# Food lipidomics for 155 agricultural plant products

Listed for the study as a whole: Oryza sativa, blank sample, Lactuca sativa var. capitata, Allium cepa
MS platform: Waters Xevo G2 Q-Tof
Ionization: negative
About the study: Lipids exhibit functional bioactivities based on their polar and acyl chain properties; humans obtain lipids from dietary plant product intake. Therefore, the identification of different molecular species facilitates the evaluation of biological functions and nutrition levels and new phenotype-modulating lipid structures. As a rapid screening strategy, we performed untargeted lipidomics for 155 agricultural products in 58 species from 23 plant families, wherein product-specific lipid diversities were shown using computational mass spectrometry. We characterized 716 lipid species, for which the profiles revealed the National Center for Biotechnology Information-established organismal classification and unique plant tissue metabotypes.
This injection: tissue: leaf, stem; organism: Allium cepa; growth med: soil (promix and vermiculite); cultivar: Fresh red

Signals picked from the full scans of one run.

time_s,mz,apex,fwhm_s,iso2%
79,210.9488,5.4e2,2,-
80,144.8800,3.6e2,2,-
80,341.0465,2.9e2,1,-
80,320.7188,2.8e2,4,-
80,182.9510,2.7e2,2,-
80,669.4593,2.4e2,1,-
80,303.9396,4.0e2,6,-
81,223.8349,2.7e2,2,-
81,134.8953,2.9e2,2,-
81,195.8086,5.9e2,2,-
81,162.8370,3.4e2,1,-
81,259.8141,2.2e2,3,-
81,324.7157,2.1e2,2,-
81,197.8040,6.5e2,1,-
81,146.9357,2.4e2,2,-
82,220.8468,3.6e2,2,-
82,137.0097,3.1e2,2,-
82,253.0010,2.4e2,1,-
82,169.8757,4.4e2,2,-
83,263.8852,4.5e2,3,-
83,160.8390,3.5e2,2,-
83,341.0444,3.2e2,2,-
83,257.8217,6.5e2,3,-
83,297.8702,2.6e2,1,-
84,261.8929,5.9e2,2,-
84,255.8233,6.2e2,4,-
84,210.9470,5.0e2,2,-
84,109.0409,6.8e2,2,-
84,222.8443,2.4e2,4,-
85,303.9382,4.3e2,2,-
85,160.8422,3.1e2,4,-
85,197.8060,3.1e2,2,-
85,223.8412,2.2e2,4,-
85,125.8745,2.2e2,3,-
86,293.1783,6.7e2,2,-
86,162.8392,2.3e2,3,-
86,206.9698,2.6e2,2,-
86,144.9225,2.0e2,3,-
87,261.8910,4.3e2,2,-
87,299.0079,2.2e2,2,-
87,293.1825,6.5e2,2,-
87,299.8692,2.2e2,2,-
87,195.8093,5.1e2,5,-
87,199.8055,3.2e2,4,-
88,303.9367,3.3e2,2,-
88,297.8675,2.3e2,2,-
88,263.8904,4.3e2,8,-
88,295.2249,2.0e2,4,-
88,257.8203,6.8e2,2,-
88,293.1787,5.3e2,2,-
88,305.9342,3.7e2,2,-
89,695.4749,3.0e2,3,-
89,223.8347,2.3e2,3,-
89,160.8451,2.6e2,2,-
89,551.2937,3.6e2,2,-
89,144.8812,3.5e2,5,-
89,303.9404,3.3e2,1,-
89,106.0402,2.6e2,2,-
89,178.9788,2.3e2,3,-
90,549.2854,6.8e2,2,-
90,158.9757,6.1e2,14,-
90,162.8385,3.7e2,3,-
90,327.1848,2.8e2,2,-
90,576.2995,5.6e2,3,-
90,322.7116,3.0e2,3,-
91,295.0466,3.3e2,1,-
91,299.8687,2.1e2,2,-
91,513.3077,6.9e2,4,-
91,182.8409,2.9e2,2,-
91,669.4433,2.3e2,4,-
91,125.8740,2.3e2,2,-
92,257.8230,3.1e2,2,-
92,109.0438,6.2e2,2,-
92,326.1881,5.1e2,2,-
92,669.4583,3.8e2,2,-
92,137.0098,2.4e2,3,-
93,255.8195,6.1e2,2,-
93,259.8193,2.6e2,2,-
93,174.9559,2.2e2,4,-
93,252.9959,2.2e2,2,-
93,447.2595,3.3e2,2,-
94,261.8895,2.9e2,1,-
94,192.9850,2.6e2,2,-
94,263.8875,4.9e2,2,-
95,199.8037,2.0e2,2,-
95,210.9502,6.7e2,3,-
95,199.8086,2.6e2,3,-
95,461.2941,2.2e2,3,-
95,667.0652,3.8e2,3,-
96,109.0411,7.0e2,3,-
96,477.2824,5.2e2,3,-
96,299.8673,4.7e2,2,-
96,322.7136,3.6e2,3,-
96,257.8176,3.6e2,1,-
96,134.8679,2.2e2,2,-
96,549.2851,4.1e2,2,-
96,305.9377,4.1e2,1,-
96,144.8777,2.1e2,2,-
97,144.8836,2.4e2,2,-
97,160.8427,3.6e2,2,-
97,297.8642,3.4e2,4,-
97,671.4808,2.5e2,2,-
97,559.3161,3.2e2,1,-
97,666.0635,7.4e2,3,-
97,485.2801,2.6e2,2,-
98,695.4737,2.6e2,2,-
98,667.0850,2.1e2,3,-
98,341.0484,2.0e2,2,-
98,158.9734,6.5e2,2,-
98,297.8744,3.5e2,2,-
98,137.0090,4.4e2,2,-
98,319.7805,3.8e2,1,-
99,199.8018,3.1e2,2,-
99,137.0352,2.4e2,2,-
99,667.0659,3.3e2,3,-
99,669.4512,2.8e2,2,-
99,174.9530,2.4e2,1,-
99,146.9389,2.3e2,2,-
99,255.8223,3.0e2,2,-
99,162.8409,2.1e2,2,-
100,320.7132,5.5e2,3,-
100,322.7188,3.8e2,7,-
100,223.8393,2.4e2,2,-
100,564.3343,5.1e2,2,-
100,337.2090,2.7e2,3,-
100,279.8626,2.3e2,2,-
100,297.8671,2.5e2,2,-
100,521.3175,2.2e2,2,-
100,324.7218,2.1e2,2,-
101,257.8202,8.2e2,3,-
101,564.3260,6.4e2,3,-
101,174.9631,2.5e2,2,-
101,210.9524,4.0e2,2,-
101,263.8923,2.9e2,3,-
101,134.8644,2.5e2,4,-
102,144.8846,4.6e2,2,-
102,109.0397,6.8e2,2,-
102,297.8714,2.5e2,2,-
102,195.8128,4.3e2,2,-
102,182.8370,2.0e2,2,-
103,142.8819,2.6e2,2,-
103,180.8358,8.5e2,2,-
103,671.4590,3.2e2,2,-
103,324.7101,2.4e2,4,-
104,322.7136,3.3e2,2,-
104,399.9252,2.0e2,2,-
104,261.8939,6.3e2,10,-
104,867.5276,2.3e2,2,-
104,124.0501,2.2e2,3,-
104,137.0101,2.1e2,1,-
104,199.8072,2.4e2,4,-
105,263.8897,5.1e2,1,-
105,144.8796,4.5e2,3,-
105,223.8372,3.8e2,2,-
105,158.9769,8.4e2,3,-
105,700.3792,2.9e2,3,-
105,339.9145,2.7e2,2,-
105,134.8654,2.1e2,4,-
106,293.1565,3.7e2,5,-
106,597.3076,4.1e2,2,-
107,162.8397,3.2e2,4,-
107,581.3139,2.9e2,4,-
108,144.9213,2.4e2,3,-
109,160.8478,2.4e2,3,-
110,297.8717,4.1e2,2,-
110,178.9700,3.4e2,3,-
110,101.9349,2.6e2,5,-
110,197.8100,8.5e2,12,-
110,210.9495,2.4e2,2,-
111,716.3800,3.2e2,3,-
111,187.8631,2.5e2,2,-
111,255.8258,6.7e2,2,-
111,870.4906,3.4e2,3,-
111,109.0423,5.2e2,2,-
111,769.4391,3.4e2,2,-
111,613.2311,3.1e2,3,-
112,106.0408,3.4e2,2,-
112,223.8360,2.8e2,3,-
112,344.2766,2.2e2,3,-
112,669.4508,2.7e2,1,-
113,257.8215,5.1e2,2,-
113,540.3298,3.5e2,2,-
113,885.4816,3.4e2,2,-
113,197.8056,6.4e2,4,-
113,671.4615,4.4e2,2,-
113,695.4670,2.8e2,3,-
114,162.8348,3.6e2,1,-
114,540.3415,4.6e2,2,-
114,299.0044,2.2e2,1,-
115,257.8204,5.8e2,3,-
115,299.8645,3.2e2,3,-
115,255.8202,6.2e2,4,-
115,158.9785,6.1e2,4,-
115,195.8116,4.5e2,12,-
115,263.8933,4.3e2,3,-
115,162.8411,2.3e2,2,-
116,199.8047,3.8e2,3,-
116,322.7146,4.2e2,4,-
116,160.8428,3.6e2,3,-
116,320.7199,3.4e2,2,-
